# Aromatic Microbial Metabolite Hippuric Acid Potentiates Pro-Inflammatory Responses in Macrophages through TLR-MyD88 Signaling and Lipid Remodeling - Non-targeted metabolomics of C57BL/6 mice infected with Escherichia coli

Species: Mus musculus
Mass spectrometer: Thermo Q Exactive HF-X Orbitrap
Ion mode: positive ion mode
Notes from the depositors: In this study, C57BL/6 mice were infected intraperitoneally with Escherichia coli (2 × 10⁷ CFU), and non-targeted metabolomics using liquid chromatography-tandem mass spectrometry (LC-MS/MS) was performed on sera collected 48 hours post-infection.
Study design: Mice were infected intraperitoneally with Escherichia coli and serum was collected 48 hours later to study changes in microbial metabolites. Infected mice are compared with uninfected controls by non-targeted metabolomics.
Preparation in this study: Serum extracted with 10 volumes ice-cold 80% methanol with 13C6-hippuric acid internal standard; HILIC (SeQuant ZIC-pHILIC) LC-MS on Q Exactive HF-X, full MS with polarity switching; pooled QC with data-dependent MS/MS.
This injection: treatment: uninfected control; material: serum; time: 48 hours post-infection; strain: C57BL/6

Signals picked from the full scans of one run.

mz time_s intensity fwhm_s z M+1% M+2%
548.362 103 1.7e6 18 - - -
188.165 103 1.4e6 20 - - -
485.360 103 1.3e6 21 1 37 -
183.102 103 1.1e6 28 - - -
572.373 103 9.8e5 21 - - -
544.364 103 9.4e5 10 - - -
504.309 103 7.9e5 10 - - -
524.402 103 7.9e5 7 - - -
125.060 103 5.4e5 22 - - -
556.368 103 4.0e5 4 - - -
276.145 103 3.6e5 16 - - -
578.419 103 2.9e5 8 - - -
426.358 104 3.6e6 20 - - -
701.561 104 1.3e6 10 1 44 -
317.216 104 9.1e5 21 - - -
568.366 104 7.5e5 10 - - -
480.279 104 4.2e5 11 - - -
198.186 104 3.3e5 7 - - -
358.283 104 3.2e5 11 - - -
278.186 105 3.3e6 19 2 39 -
590.383 105 1.7e6 17 1 43 -
500.278 105 1.4e6 18 - - -
478.329 105 1.1e6 8 - - -
568.315 105 8.6e5 11 - - -
125.000 105 7.7e5 10 - - -
63.259 105 7.6e5 21 - - -
362.760 105 6.6e5 13 2 71 -
326.379 105 5.5e5 6 - - -
533.327 105 5.2e5 12 - - -
393.252 105 4.9e5 19 - - -
570.357 106 4.6e6 20 - - -
520.361 106 3.0e6 18 - - -
524.348 106 1.4e6 15 - - -
260.150 106 6.4e5 19 - - -
292.176 106 5.5e5 16 - - -
524.468 106 4.1e5 13 - - -
142.336 106 4.1e5 10 - - -
548.372 107 5.4e6 19 1 44 -
550.388 107 4.4e6 18 1 31 -
63.148 107 3.0e6 19 - - -
63.148 107 2.7e6 19 - - -
538.388 107 2.4e6 17 - - -
58.374 107 1.7e6 17 - - -
142.083 107 1.1e6 18 - - -
555.365 107 1.1e6 12 - - -
142.085 107 1.1e6 19 - - -
428.374 107 8.4e5 3 - - -
60.706 107 8.2e5 18 - - -
63.260 107 7.4e5 19 - - -
547.350 107 7.3e5 19 - - -
131.344 107 7.0e5 19 - - -
142.334 107 4.7e5 16 - - -
136.589 107 4.6e5 16 - - -
58.263 108 6.6e6 17 - - -
302.197 108 5.6e6 16 1 20 -
480.310 108 2.8e6 19 1 29 -
131.091 108 2.7e6 19 - - -
131.093 108 2.5e6 17 - - -
58.374 108 1.9e6 19 - - -
347.222 108 1.6e6 48 - - -
536.372 108 1.4e6 21 1 35 -
60.593 108 1.1e6 19 - - -
427.362 108 9.8e5 16 - - -
60.593 108 9.7e5 18 - - -
86.097 108 8.3e5 8 - - -
448.343 108 7.5e5 12 - - -
136.334 108 5.2e5 19 - - -
58.038 109 5.9e6 18 - - -
60.481 109 4.3e6 19 - - -
60.482 109 3.5e6 18 - - -
400.343 109 2.8e6 18 1 23 -
130.587 109 2.2e6 19 - - -
130.589 109 1.8e6 18 - - -
136.083 109 1.6e6 18 - - -
136.085 109 1.4e6 17 - - -
552.404 109 1.1e6 15 - - -
60.705 109 9.6e5 18 - - -
566.325 109 9.2e5 10 - - -
131.342 109 8.3e5 18 - - -
122.097 109 8.2e5 13 - - -
420.260 109 8.1e5 16 - - -
230.248 109 6.7e5 9 - - -
130.838 109 6.6e5 17 - - -
58.039 110 4.8e6 17 - - -
520.323 110 3.1e6 16 - - -
520.311 110 1.8e6 15 - - -
424.343 110 1.8e6 19 1 40 -
58.150 110 1.5e6 18 - - -
398.327 110 1.5e6 17 - - -
125.000 110 1.1e6 11 - - -
506.362 110 1.1e6 17 - - -
539.391 110 8.8e5 20 - - -
550.330 110 5.6e5 7 - - -
136.112 110 3.7e5 15 - - -
57.927 111 4.2e6 16 - - -
502.329 111 1.4e6 4 - - -
58.150 111 1.3e6 17 - - -
98.984 111 1.2e6 20 - - -
156.112 111 1.2e6 15 - - -
222.059 111 8.0e5 11 - - -
130.840 111 6.0e5 15 - - -
220.110 111 5.4e5 15 - - -
523.810 111 4.9e5 16 - - -
506.326 111 4.6e5 9 - - -
60.258 111 3.8e5 12 - - -
56.706 111 2.9e5 7 - - -
55.260 113 6.0e6 11 - - -
130.085 113 5.5e6 17 - - -
508.341 113 4.7e6 13 1 26 -
508.377 113 3.6e6 17 1 29 -
523.351 113 3.6e6 17 - - -
124.336 113 2.2e6 12 - - -
478.330 113 1.8e6 6 - - -
480.346 113 1.6e6 15 1 41 -
130.336 113 1.4e6 16 - - -
283.176 113 8.6e5 13 - - -
499.572 113 8.5e5 10 - - -
493.141 113 8.2e5 13 - - -
120.081 113 7.3e5 11 - - -
127.032 113 7.1e5 17 - - -
127.030 113 6.5e5 15 - - -
504.345 113 6.0e5 19 - - -
516.906 113 5.6e5 17 - - -
136.336 113 5.6e5 13 - - -
206.176 113 5.4e5 22 - - -
562.351 113 5.4e5 11 - - -
136.587 113 5.1e5 16 - - -
56.705 113 3.3e5 15 - - -
482.362 114 6.3e6 10 1 26 -
130.083 114 5.6e6 17 - - -
57.926 114 4.4e6 17 - - -
104.107 114 3.8e6 18 - - -
124.334 114 2.4e6 15 - - -
239.149 114 2.4e6 10 - - -
130.334 114 1.6e6 17 - - -
249.186 114 6.9e5 4 - - -
54.924 114 5.9e5 8 - - -
54.924 114 5.6e5 8 - - -
479.327 114 5.4e5 9 - - -
394.290 114 4.4e5 8 - - -
256.176 115 2.1e6 9 - - -
540.367 115 1.9e6 9 1 41 -
174.113 115 1.6e6 12 - - -
560.336 115 1.6e6 9 - - -
208.097 115 1.3e6 12 - - -
492.310 115 9.0e5 8 - - -
256.131 115 8.4e5 10 - - -
300.203 115 7.9e5 6 - - -
396.312 115 6.8e5 9 - - -
71.072 115 6.8e5 15 - - -
520.384 115 6.2e5 11 - - -
442.290 115 6.1e5 12 - - -
124.585 115 4.6e5 6 - - -
135.081 115 4.3e5 8 - - -
60.257 115 3.6e5 16 - - -
370.296 116 3.3e6 10 1 31 -
372.312 116 2.1e6 12 1 29 -
584.336 116 1.3e6 13 - - -
206.082 116 1.2e6 3 - - -
368.280 116 1.2e6 7 - - -
199.108 116 7.4e5 9 - - -
181.086 116 6.5e5 8 - - -
143.107 116 4.7e5 10 - - -
426.322 117 6.6e6 4 - - -
512.336 117 5.9e6 4 1 23 -
355.264 117 3.4e6 4 - - -
373.274 117 3.3e6 4 - - -
212.150 117 3.2e6 6 - - -
342.264 117 2.3e6 4 - - -
344.280 117 2.1e6 6 - - -
156.139 117 8.9e5 7 - - -
536.335 117 8.0e5 7 - - -
356.280 117 7.4e5 7 - - -
240.143 117 7.3e5 8 - - -
163.076 117 7.0e5 59 - - -
701.560 117 5.3e5 8 - - -
552.404 117 4.9e5 4 - - -
85.065 117 3.9e5 11 - - -
211.134 117 3.6e5 10 - - -
132.102 117 3.6e5 10 - - -
91.055 118 6.2e6 8 - - -
198.053 118 5.3e6 4 - - -
180.066 118 3.8e6 17 - - -
158.082 118 2.5e6 6 - - -
160.097 118 2.4e6 4 - - -
89.060 118 1.8e6 4 - - -
172.097 118 1.6e6 4 - - -
130.087 118 1.5e6 15 - - -
143.082 118 1.1e6 4 - - -
133.086 118 1.1e6 4 - - -
386.291 118 1.0e6 7 - - -
185.129 118 9.8e5 54 - - -
211.108 118 9.8e5 6 - - -
124.086 118 9.8e5 26 - - -
314.233 118 9.0e5 3 - - -
144.066 118 7.9e5 11 - - -
251.103 118 7.2e5 3 - - -
146.082 118 6.8e5 17 - - -
216.124 118 6.0e5 12 - - -
260.186 118 5.9e5 4 - - -
